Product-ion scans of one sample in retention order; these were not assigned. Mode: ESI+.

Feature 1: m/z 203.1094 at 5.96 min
BEGIN PEAKS
103.0550   32
105.0722   35
114.9594   29
115.0554   40
117.0716   48
121.0660   55
127.0517   38
128.0677   33
131.0475   100
133.1006   52
135.0942   28
141.0811   28
145.0670   72
146.0758   54
147.0795   42
152.0698   45
161.0968   73
162.0956   46
END PEAKS

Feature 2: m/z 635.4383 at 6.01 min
BEGIN PEAKS
125.0006   21
141.0574   20
212.9895   20
300.8972   17
312.0884   17
316.8814   18
385.1186   16
389.0461   18
411.4814   27
431.9731   24
456.1452   17
461.3329   17
471.0489   16
486.8946   24
536.6913   17
543.1055   21
594.0234   19
635.4312   100
END PEAKS

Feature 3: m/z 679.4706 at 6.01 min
BEGIN PEAKS
142.1610   84
150.9740   67
301.1355   81
349.2310   79
398.8664   65
401.1711   74
457.2979   61
458.7375   100
508.7592   65
509.7697   67
517.2881   81
575.4040   72
590.2748   60
591.4117   72
617.0902   65
654.3407   60
677.3698   60
677.4296   100
END PEAKS

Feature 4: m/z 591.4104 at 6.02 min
BEGIN PEAKS
116.1124   19
219.1358   15
246.9729   14
258.8029   13
279.2309   14
301.2322   14
305.8579   12
328.8901   13
332.2119   13
337.2734   12
371.1555   14
402.7873   13
476.0643   17
532.6187   24
535.5255   18
550.1505   14
589.3614   17
591.4053   100
END PEAKS

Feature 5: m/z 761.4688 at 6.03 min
BEGIN PEAKS
288.9251   71
316.1450   76
342.1191   82
371.1632   71
387.1445   71
394.3440   73
399.8210   78
402.9631   82
421.2361   76
431.1669   69
438.8713   84
442.8035   73
449.1754   69
461.9915   69
553.8259   90
633.1429   75
666.2979   82
761.4689   100
END PEAKS

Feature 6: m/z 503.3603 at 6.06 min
BEGIN PEAKS
121.0975   15
177.0515   16
200.9847   15
202.1092   18
218.8591   18
247.1358   17
253.9465   20
273.9122   14
296.2034   15
302.8789   15
326.3435   18
335.3064   16
340.3271   15
397.1514   16
402.7996   17
442.7745   15
468.3276   16
503.3578   100
END PEAKS

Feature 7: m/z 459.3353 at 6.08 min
BEGIN PEAKS
183.0897   14
207.8852   18
280.9497   15
283.2496   13
310.7644   8
314.0007   12
325.1616   12
331.3782   13
355.2150   9
372.1609   18
408.8737   9
437.1761   18
457.2385   12
459.3315   100
END PEAKS

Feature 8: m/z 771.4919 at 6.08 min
BEGIN PEAKS
77.9455   10
159.8533   12
185.0907   15
245.9763   12
249.1233   12
301.1529   11
334.1483   12
346.2176   11
351.9852   16
370.8183   11
419.2207   12
428.9342   10
449.0068   13
545.9016   10
569.1102   10
608.5129   11
713.2677   11
771.4942   100
END PEAKS

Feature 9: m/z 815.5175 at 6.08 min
BEGIN PEAKS
117.0881   22
133.0914   26
187.1134   32
188.0730   21
196.0688   25
276.2690   22
290.1748   24
337.1533   25
355.0200   21
410.2472   21
506.9160   24
514.7881   27
520.7933   19
537.3788   19
577.7651   22
616.2108   30
697.8785   20
815.5094   100
END PEAKS

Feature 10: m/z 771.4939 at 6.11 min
BEGIN PEAKS
170.0848   100
184.1171   79
199.0985   82
244.8973   89
258.9437   68
324.0713   68
331.1715   91
343.1948   80
350.8321   75
392.3190   87
400.8443   79
435.7788   84
460.1197   71
480.5039   75
507.4670   98
542.0809   82
578.7603   75
718.6993   79
END PEAKS

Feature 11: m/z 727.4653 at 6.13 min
BEGIN PEAKS
171.0621   6
185.0798   6
186.0884   6
210.9958   6
274.8152   6
276.9474   6
288.1508   6
301.1424   6
303.1385   7
331.1824   6
375.2013   7
428.8845   6
445.7483   7
491.9139   9
641.3322   9
686.4216   8
725.4754   8
727.4583   100
END PEAKS

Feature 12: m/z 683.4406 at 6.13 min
BEGIN PEAKS
127.0381   5
155.0732   4
199.0888   8
216.0941   5
230.1120   5
301.1389   5
361.3402   5
405.1656   5
410.8317   5
481.4825   5
536.8573   5
557.2817   5
597.3362   11
598.3186   6
622.3140   5
635.2729   5
680.4797   5
683.4352   100
END PEAKS

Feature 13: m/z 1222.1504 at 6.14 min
BEGIN PEAKS
55.8919   10
226.2458   12
229.0174   14
295.1798   13
301.1412   100
302.1211   9
302.1476   22
438.3252   11
455.2741   11
526.0887   9
533.8318   9
604.1558   9
624.0760   15
682.8700   10
763.6449   9
907.2296   10
926.1808   10
983.0989   12
END PEAKS

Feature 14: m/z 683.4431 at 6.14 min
BEGIN PEAKS
111.0391   39
133.0638   40
185.0716   54
200.1107   61
213.1100   38
215.0847   62
218.0823   37
243.1158   44
287.1469   48
314.1980   37
326.8611   41
331.1718   62
391.1844   41
419.2273   91
473.2977   41
512.0054   43
597.3240   100
680.4704   43
END PEAKS

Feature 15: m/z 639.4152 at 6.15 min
BEGIN PEAKS
111.0559   4
111.0853   5
127.0426   5
171.0699   4
184.1036   4
186.0883   4
199.0983   5
200.1051   4
287.1512   11
288.1427   5
355.2860   5
375.1900   11
553.1842   5
553.2170   5
553.3018   16
568.3171   4
595.8535   4
639.4076   100
END PEAKS

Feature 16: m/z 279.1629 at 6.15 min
BEGIN PEAKS
66.9848   8
68.0461   11
72.9704   7
105.0649   7
111.1356   7
121.0291   21
121.0996   8
122.0300   8
124.9471   10
145.0133   8
148.9109   9
149.0237   100
149.0543   8
163.0039   7
196.9029   9
201.0437   8
202.9814   8
219.0592   8
END PEAKS

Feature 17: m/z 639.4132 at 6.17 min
BEGIN PEAKS
171.0617   5
186.0921   6
200.1024   6
230.7918   4
271.1568   5
287.1523   5
315.1796   5
317.1649   4
347.1716   5
367.9913   4
391.2046   4
513.2553   4
529.4494   4
549.4225   4
553.2863   13
554.3030   4
636.3570   4
639.4093   100
END PEAKS

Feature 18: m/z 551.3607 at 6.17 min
BEGIN PEAKS
111.0426   13
126.8408   7
127.0361   9
156.0786   14
169.0844   8
199.0947   22
249.1452   9
250.9170   8
259.9472   8
287.1404   9
321.1828   9
446.6733   8
453.9460   8
465.2297   17
478.0465   8
479.2539   9
549.3385   13
551.3530   100
END PEAKS

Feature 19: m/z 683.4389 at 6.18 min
BEGIN PEAKS
123.0788   23
143.9917   17
182.0113   21
231.1155   19
297.1699   23
315.0807   20
315.1866   27
387.8967   19
388.2849   22
401.2110   18
412.9766   20
414.2151   20
451.8621   19
578.0902   19
661.4006   17
679.9296   19
680.4604   26
683.4321   100
END PEAKS

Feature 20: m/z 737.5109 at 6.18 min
BEGIN PEAKS
161.0002   12
173.0934   8
236.1593   11
301.1351   17
323.0216   11
335.1677   9
386.1856   9
388.3006   9
388.9715   12
394.3005   10
405.1514   12
462.9460   10
487.7558   9
504.7404   14
570.3356   10
642.3304   9
714.9161   10
737.5043   100
END PEAKS

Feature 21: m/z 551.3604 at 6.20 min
BEGIN PEAKS
98.0323   7
117.9554   7
127.0390   6
133.1051   6
142.0597   6
155.0639   10
186.0873   9
199.0970   11
200.1136   6
287.1363   9
300.1175   6
350.8694   6
351.9626   6
465.2466   25
466.2320   8
484.7670   6
542.3775   6
551.3552   100
END PEAKS

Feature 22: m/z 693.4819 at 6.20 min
BEGIN PEAKS
179.1176   12
195.0862   8
201.1171   13
220.9603   13
242.9235   8
256.1426   11
300.8696   12
347.9973   9
381.9886   10
395.1229   9
418.8701   13
419.1822   8
429.9279   9
453.1703   13
509.7652   11
525.3038   10
580.2647   8
693.4747   100
END PEAKS

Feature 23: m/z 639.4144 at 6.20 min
BEGIN PEAKS
142.0590   23
171.0596   22
175.0707   21
186.0965   22
213.1053   22
301.1458   20
316.1980   21
341.2434   20
350.1838   20
409.2800   25
417.2180   23
417.3156   27
553.2919   21
567.3213   25
572.7192   21
635.9152   26
636.2715   20
639.4078   100
END PEAKS

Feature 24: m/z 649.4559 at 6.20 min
BEGIN PEAKS
233.1851   5
261.1036   4
291.2300   5
348.4021   5
391.1806   4
422.2415   6
475.2655   6
475.8992   6
481.2639   5
525.1214   6
538.4033   5
603.4027   4
623.5988   4
633.0927   5
638.2913   5
643.1831   5
647.3693   5
649.4482   100
END PEAKS

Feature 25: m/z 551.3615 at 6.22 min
BEGIN PEAKS
115.9623   12
127.0385   9
154.0982   10
171.0596   10
186.0911   11
187.1106   9
203.1885   11
215.0830   10
250.9139   11
259.1232   11
295.9121   11
303.1438   10
326.9979   9
425.2245   10
433.9278   9
479.2570   9
489.1678   9
551.3542   100
END PEAKS

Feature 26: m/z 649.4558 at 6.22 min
BEGIN PEAKS
121.0623   58
273.1154   53
282.1819   55
287.2057   43
295.2141   59
296.6765   43
324.9533   48
345.2035   45
407.1930   48
420.1910   49
451.2488   42
467.2984   52
472.8909   64
509.0510   45
535.2671   55
607.8795   48
616.4675   61
647.4374   100
END PEAKS

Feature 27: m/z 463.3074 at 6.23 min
BEGIN PEAKS
112.0439   23
153.0229   18
156.0661   22
198.8992   21
213.0302   15
227.0563   16
234.9588   16
241.9505   21
243.1190   25
262.2144   20
311.0591   15
324.4046   19
377.2045   46
402.2841   16
419.1467   18
439.1215   17
459.9660   17
463.3050   100
END PEAKS

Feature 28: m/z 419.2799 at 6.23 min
BEGIN PEAKS
112.0523   63
121.0864   76
121.1018   64
127.0404   69
139.0459   72
155.0707   55
181.0165   60
217.9442   55
220.7592   57
231.9362   63
245.0718   58
249.9564   64
279.0547   66
282.8309   72
297.0739   100
339.0667   69
341.1700   82
399.2401   76
END PEAKS

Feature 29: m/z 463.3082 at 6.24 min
BEGIN PEAKS
111.0435   49
120.9858   55
142.9358   47
161.0710   53
171.0544   47
186.7760   85
215.0831   84
258.9919   45
264.0030   46
305.2084   48
325.0754   45
337.1530   45
338.1513   51
377.1935   64
385.2973   46
392.9660   47
419.1777   100
436.0201   51
END PEAKS

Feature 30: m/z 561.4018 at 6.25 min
BEGIN PEAKS
150.8983   6
171.0414   6
173.7854   6
243.7651   7
267.1296   6
275.0926   6
289.1519   7
326.0702   7
369.7307   5
371.1787   7
378.6625   7
379.8059   5
392.1892   6
415.7682   7
423.0928   8
461.3076   6
503.3108   7
561.4000   100
END PEAKS

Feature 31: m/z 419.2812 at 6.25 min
BEGIN PEAKS
136.0304   18
155.0708   10
157.0574   11
176.1416   12
182.0893   11
199.0902   12
200.1475   12
203.9411   13
235.0474   11
245.0594   11
255.0355   12
266.0637   11
275.1817   11
289.0165   11
306.1853   11
333.1725   21
375.1965   10
419.2766   100
END PEAKS

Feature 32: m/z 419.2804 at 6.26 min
BEGIN PEAKS
102.0956   25
126.1314   24
132.0831   21
132.9882   21
134.0829   23
167.8678   28
171.0701   41
203.1036   23
203.9014   24
240.9641   25
264.1583   25
269.1699   22
291.0266   21
293.1378   34
305.1380   25
314.0325   25
354.7239   25
419.2750   100
END PEAKS

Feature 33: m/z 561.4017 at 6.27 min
BEGIN PEAKS
129.9917   12
199.0509   14
233.0896   12
279.0549   15
289.1554   13
341.1335   10
365.0273   12
365.1109   15
372.1419   14
393.2085   14
406.3344   13
408.8135   10
423.1789   10
496.7243   16
519.7948   12
528.4749   12
559.3010   13
561.4001   100
END PEAKS

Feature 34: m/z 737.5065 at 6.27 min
BEGIN PEAKS
182.0867   73
237.9460   54
240.9363   100
287.1486   70
287.9586   51
297.9392   51
367.9114   75
403.9068   60
422.3523   56
459.8170   65
477.7902   65
481.8490   78
511.0201   60
521.4705   70
560.8318   57
605.3457   71
617.3429   59
624.7629   56
END PEAKS

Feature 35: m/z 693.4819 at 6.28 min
BEGIN PEAKS
191.0379   9
267.1362   8
274.0901   7
297.0638   8
302.1382   8
303.0626   7
313.8492   10
360.9472   7
458.8743   8
485.0435   7
540.3266   9
562.5440   7
564.1123   8
566.2036   8
600.4100   7
633.6192   7
675.4847   9
693.4753   100
END PEAKS

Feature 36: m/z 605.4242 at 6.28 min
BEGIN PEAKS
63.0740   85
169.0302   100
173.1040   73
174.1398   98
224.9068   71
289.0099   67
293.1150   75
299.2495   78
316.1240   89
331.2353   60
360.0818   67
379.8952   82
419.1190   64
452.9292   84
473.1293   73
547.8053   75
603.4071   93
605.4310   89
END PEAKS

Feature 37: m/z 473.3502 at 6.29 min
BEGIN PEAKS
121.0669   11
123.0701   7
123.1231   12
124.0435   9
133.0800   9
157.9917   10
170.9531   8
208.9858   10
234.9255   9
266.1645   9
270.1243   9
270.1570   8
274.9905   9
305.1675   8
306.0915   9
367.1637   9
368.1941   8
473.3449   100
END PEAKS

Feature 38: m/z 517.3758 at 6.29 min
BEGIN PEAKS
184.1687   90
195.9436   81
212.0874   71
221.0376   75
236.0281   71
259.8609   85
269.7253   79
273.1651   77
293.8311   77
301.2119   71
327.0811   90
332.8692   77
370.9911   71
382.1408   100
413.8714   88
414.3048   73
441.0258   81
498.3449   73
END PEAKS

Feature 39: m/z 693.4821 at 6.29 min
BEGIN PEAKS
129.9917   11
158.9664   9
240.9890   10
289.1318   10
341.2586   11
361.1894   9
388.0579   10
413.2744   16
451.0549   10
468.9094   9
557.0724   11
594.3783   10
615.7914   9
640.2396   9
642.4019   9
670.0439   10
691.4479   17
693.4787   100
END PEAKS

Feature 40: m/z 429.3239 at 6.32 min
BEGIN PEAKS
107.0861   11
144.9368   11
149.8319   11
187.0918   14
202.0358   13
210.1267   16
256.1684   11
259.8929   15
261.1297   11
291.2610   9
292.9175   12
311.2947   12
314.1314   12
323.2267   11
324.3154   9
327.2575   9
358.0303   6
429.3203   100
END PEAKS

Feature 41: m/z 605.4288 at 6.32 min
BEGIN PEAKS
110.9407   6
145.1022   4
171.0858   4
192.1509   4
205.9157   4
221.1322   4
298.7919   5
311.1894   4
326.2861   4
333.0108   4
354.7615   3
355.2077   4
389.1250   3
494.9075   5
536.8533   4
603.3986   4
603.6772   4
605.4207   100
END PEAKS

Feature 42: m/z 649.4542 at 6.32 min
BEGIN PEAKS
217.1900   14
275.0399   14
282.8882   14
287.8979   13
307.1788   16
338.7960   13
371.1564   14
378.1788   17
388.7914   11
394.9019   15
417.9628   16
422.3166   12
438.3091   13
451.9599   16
480.4740   14
586.2930   12
647.3817   21
649.4492   100
END PEAKS

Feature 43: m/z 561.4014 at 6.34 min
BEGIN PEAKS
185.0069   6
248.8785   8
250.1707   7
260.7632   9
270.9819   7
341.1556   6
341.9869   7
358.1471   6
360.0970   6
393.2306   7
402.8036   6
437.3470   9
466.8214   6
475.9649   8
476.6599   10
494.4073   6
509.4872   7
561.3944   100
END PEAKS

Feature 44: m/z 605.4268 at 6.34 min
BEGIN PEAKS
133.0846   14
182.8825   12
185.0962   12
200.1082   13
285.9930   13
299.1635   12
357.1346   13
432.5074   19
432.6854   12
449.0915   14
463.2206   14
467.2257   15
500.3951   15
515.8456   13
556.2177   15
562.3647   12
603.4034   15
605.4260   100
END PEAKS

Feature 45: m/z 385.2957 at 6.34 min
BEGIN PEAKS
116.1039   27
141.1142   25
177.1310   23
189.0488   29
190.2465   22
190.9551   22
198.1198   21
201.1682   24
231.0915   25
257.1696   35
266.7785   23
271.0475   24
273.7739   26
285.1186   23
305.9348   24
323.3626   29
383.2738   22
385.2925   100
END PEAKS

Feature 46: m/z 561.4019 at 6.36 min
BEGIN PEAKS
120.0114   76
158.0742   76
223.0423   65
269.2189   69
299.0327   80
300.0040   61
310.6909   61
313.9515   76
326.0847   74
335.1243   100
360.2103   74
381.0016   81
453.3615   72
458.9128   67
473.3416   89
519.4183   69
543.1988   65
559.3905   78
END PEAKS

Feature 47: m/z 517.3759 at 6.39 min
BEGIN PEAKS
158.9689   54
179.2111   72
185.9366   59
254.9340   88
257.1346   64
259.1139   82
260.8725   92
325.1619   61
335.1936   56
363.8344   64
383.7299   61
389.0191   88
436.2657   61
438.5133   84
464.3051   61
471.2699   61
480.2254   82
515.4301   100
END PEAKS

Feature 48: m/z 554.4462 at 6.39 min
BEGIN PEAKS
102.0916   52
120.9530   14
123.1218   21
133.0525   16
219.0186   15
262.1857   18
273.0204   16
283.2621   27
284.2650   15
300.2972   18
318.8583   14
340.3244   100
371.1714   14
372.8950   21
385.4590   18
454.1205   17
474.3728   20
536.2587   16
END PEAKS

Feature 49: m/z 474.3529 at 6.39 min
BEGIN PEAKS
118.9802   66
129.9917   58
136.9722   90
191.0958   56
257.1473   90
280.8766   100
300.1834   71
327.1423   73
350.7693   59
371.3593   61
376.2423   61
382.0592   59
402.3765   93
428.2671   85
453.2260   66
471.4514   59
472.3059   75
472.8266   73
END PEAKS

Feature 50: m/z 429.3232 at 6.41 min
BEGIN PEAKS
91.1160   9
133.0893   8
138.9851   8
148.1097   7
162.9254   6
163.1567   7
177.1152   7
182.0948   7
195.0993   6
212.7982   6
219.1332   6
263.8545   6
305.0166   9
326.8005   7
369.2605   8
383.4026   6
408.1863   7
429.3192   100
END PEAKS

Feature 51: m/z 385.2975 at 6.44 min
BEGIN PEAKS
47.9141   60
61.0841   58
88.0083   80
123.1253   82
127.0114   58
135.1174   60
151.0500   76
161.0635   100
181.0408   73
189.0433   69
206.0699   67
232.8527   56
243.1751   78
295.1289   73
309.1988   58
323.2445   76
327.1926   65
366.8624   85
END PEAKS

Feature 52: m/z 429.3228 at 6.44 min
BEGIN PEAKS
79.0105   26
126.9934   25
144.1304   23
145.0806   31
148.8736   26
182.9067   24
188.1086   29
214.1590   21
223.0245   23
246.1856   30
256.8250   28
311.3017   24
340.1344   18
343.1804   24
355.2077   18
389.2271   23
426.3908   21
429.3186   100
END PEAKS

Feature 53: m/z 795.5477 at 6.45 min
BEGIN PEAKS
245.9046   17
251.1380   21
283.0354   14
285.1353   14
297.6748   17
342.3072   24
361.0721   14
397.8102   14
485.9689   16
523.4040   16
540.2064   14
545.0558   18
574.8318   16
643.1334   14
687.7945   15
707.4702   19
708.8578   15
795.5472   100
END PEAKS

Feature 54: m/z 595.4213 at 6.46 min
BEGIN PEAKS
138.0925   6
146.0892   6
207.0540   6
213.0740   5
247.2047   6
268.2076   5
292.7676   6
309.2055   100
309.2470   9
310.2079   11
310.2500   7
313.2079   10
323.8639   5
359.2591   5
397.1635   6
471.9224   6
473.8744   7
593.4082   6
END PEAKS

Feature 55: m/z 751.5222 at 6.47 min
BEGIN PEAKS
220.9369   83
271.9296   66
307.2974   61
309.2008   66
327.0415   64
348.0274   61
390.2919   73
395.1432   73
415.2492   63
425.1589   63
444.9498   64
452.2011   85
472.1343   61
532.6789   64
685.6249   63
692.4583   64
695.9297   100
731.2451   61
END PEAKS

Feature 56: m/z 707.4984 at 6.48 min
BEGIN PEAKS
265.2107   5
311.2981   5
315.0986   5
336.0941   5
340.0683   6
415.7318   5
442.3056   5
484.8288   5
521.8705   5
523.1626   7
533.3082   6
536.8947   7
577.2823   6
608.3463   5
630.1122   5
662.4509   5
705.6608   5
707.4911   100
END PEAKS

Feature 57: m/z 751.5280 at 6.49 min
BEGIN PEAKS
119.0887   75
129.9848   98
149.0290   74
169.1026   89
230.9251   96
240.0598   74
250.1769   94
259.9506   96
269.8658   75
297.0604   94
325.7972   77
357.1195   100
387.9009   100
390.9841   77
476.4339   70
488.7765   74
608.6359   75
684.4266   75
END PEAKS

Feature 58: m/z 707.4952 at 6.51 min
BEGIN PEAKS
212.1421   54
309.2014   70
323.9136   60
331.1643   86
401.2269   61
410.8438   82
412.0468   68
464.2657   67
467.8965   67
499.7803   56
522.4794   100
554.6503   56
569.9933   68
627.7407   56
639.3527   60
671.4243   65
674.4963   58
705.5226   72
END PEAKS

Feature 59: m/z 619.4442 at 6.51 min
BEGIN PEAKS
319.2489   4
341.1000   4
347.0956   4
371.8766   4
403.2127   4
410.1099   4
437.2358   5
438.2376   5
438.7753   4
446.2232   4
462.9416   3
499.1665   3
602.5376   3
607.7861   4
611.4914   4
617.0604   3
617.3472   3
619.4382   100
END PEAKS

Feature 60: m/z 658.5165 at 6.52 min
BEGIN PEAKS
72.0012   70
90.0608   66
133.0867   61
177.1086   58
189.0211   70
274.0437   69
275.0132   59
392.9381   67
401.2109   69
423.4692   58
438.9796   67
450.8472   100
459.2662   59
460.1281   58
461.1191   62
541.3813   61
592.8354   66
627.4016   86
END PEAKS

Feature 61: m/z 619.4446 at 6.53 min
BEGIN PEAKS
133.0821   3
203.0863   3
278.1011   3
281.9211   3
282.8977   3
346.6841   3
355.2447   3
369.8069   3
386.7645   3
390.2716   4
426.3614   3
434.8858   3
437.2439   4
469.1888   3
493.3273   3
506.4899   3
617.4261   3
619.4373   100
END PEAKS

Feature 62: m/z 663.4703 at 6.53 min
BEGIN PEAKS
217.1662   54
271.1584   89
296.9673   56
301.1422   59
301.8922   56
319.8251   66
320.8724   53
326.1417   73
328.9044   54
334.9307   73
343.7996   67
375.1576   77
375.9868   57
495.2719   60
509.9178   71
555.7709   80
649.8069   54
661.2672   100
END PEAKS

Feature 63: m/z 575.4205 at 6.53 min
BEGIN PEAKS
159.0062   68
174.1344   61
181.1155   65
235.1998   73
255.1815   60
296.8268   66
317.1541   61
393.2038   63
412.9885   71
413.8666   58
418.8211   58
457.0040   81
471.1912   76
505.3350   74
540.4647   58
571.2197   89
571.5574   65
573.3222   100
END PEAKS

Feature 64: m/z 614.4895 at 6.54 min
BEGIN PEAKS
44.9472   100
76.8755   70
117.0934   78
138.1250   68
175.0232   94
177.1093   94
279.8297   82
314.8015   78
314.8897   74
330.1725   66
337.0977   72
338.1053   76
369.3515   74
370.7758   72
415.2850   82
568.8580   66
598.4260   94
612.4105   68
END PEAKS

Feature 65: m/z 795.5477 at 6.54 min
BEGIN PEAKS
214.9632   24
244.8847   17
248.0374   17
329.8652   18
332.0993   15
346.8656   16
400.2427   18
402.2081   19
412.9561   19
442.2296   17
458.7330   16
478.7950   18
498.8996   17
542.9382   18
714.3943   20
752.0020   19
788.9468   16
795.5374   100
END PEAKS

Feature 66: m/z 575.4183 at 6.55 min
BEGIN PEAKS
97.0632   3
140.8966   3
163.0751   3
194.1033   3
210.2188   3
288.2353   3
364.1414   3
384.7983   3
393.2123   12
394.2116   3
400.7885   3
481.0624   3
496.4001   3
501.0848   3
538.6249   3
570.2784   3
573.3190   3
575.4107   100
END PEAKS

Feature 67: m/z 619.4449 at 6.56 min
BEGIN PEAKS
107.9714   12
131.0716   10
280.1162   8
375.9059   10
383.8268   9
418.2349   10
437.2383   8
447.3086   8
462.4664   9
573.7771   9
585.8538   11
592.8984   9
605.8691   12
606.7513   9
615.8992   9
617.4164   8
617.4592   13
619.4383   100
END PEAKS

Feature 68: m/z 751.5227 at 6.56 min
BEGIN PEAKS
135.0085   17
170.9893   12
184.8903   11
262.9432   12
275.1848   12
325.2080   12
399.3832   13
413.2612   13
415.2729   15
428.3653   15
434.8278   11
442.7238   14
469.2407   14
485.7928   14
518.6968   11
592.7385   13
679.6336   12
751.5125   100
END PEAKS

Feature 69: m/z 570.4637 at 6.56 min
BEGIN PEAKS
76.0194   80
107.9672   84
117.9641   91
123.1185   82
133.0847   91
134.0920   73
134.9969   69
171.1064   80
177.1113   67
200.1333   71
237.1298   69
259.9503   67
371.2475   100
372.0263   67
394.7985   89
424.9736   75
509.3204   71
568.3551   95
END PEAKS

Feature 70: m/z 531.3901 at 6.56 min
BEGIN PEAKS
90.0589   4
198.8683   5
220.2626   4
246.1135   6
246.1634   5
258.1437   5
265.1391   5
318.8969   4
341.1882   4
359.7605   4
362.3965   7
414.0733   5
443.2055   5
481.3331   4
483.3963   5
524.9572   5
529.6142   5
531.3850   100
END PEAKS

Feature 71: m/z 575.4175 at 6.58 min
BEGIN PEAKS
123.0832   10
231.0641   10
254.9020   11
305.0997   11
306.1818   12
307.1682   12
318.7727   8
318.8580   8
343.1323   11
355.0200   9
403.9186   9
404.0466   12
405.7647   13
465.7295   12
480.8576   12
526.7054   10
573.3199   10
575.4124   100
END PEAKS

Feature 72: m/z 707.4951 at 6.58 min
BEGIN PEAKS
156.1483   10
158.9637   8
230.9068   8
294.1926   9
340.3177   11
353.8546   10
421.2362   7
434.8862   7
464.1974   8
535.3046   9
541.3122   13
554.6694   9
579.9583   9
614.0833   7
647.0253   8
665.3172   8
671.4454   19
707.4870   100
END PEAKS

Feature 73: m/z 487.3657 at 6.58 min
BEGIN PEAKS
136.9371   9
195.1113   8
200.9874   10
219.1418   8
244.1660   7
251.0968   9
271.0080   8
288.9218   6
290.8601   7
305.1622   7
314.7912   8
348.2314   8
367.4228   6
371.1480   8
374.7224   8
485.1047   8
485.3458   8
487.3661   100
END PEAKS

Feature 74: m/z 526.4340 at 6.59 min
BEGIN PEAKS
107.9714   97
133.0822   62
163.1438   100
177.1176   84
213.1087   90
216.8907   62
222.9619   67
321.1045   76
327.2068   95
344.9966   59
354.8962   81
363.9138   66
379.2049   62
386.1701   59
473.3413   88
482.2683   84
523.2580   76
524.8423   72
END PEAKS

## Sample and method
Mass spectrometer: maXis
Sample: run type: standard; extract: methanol; dose: 10 µM
Dataset: NIH Pharmacologically Active Library
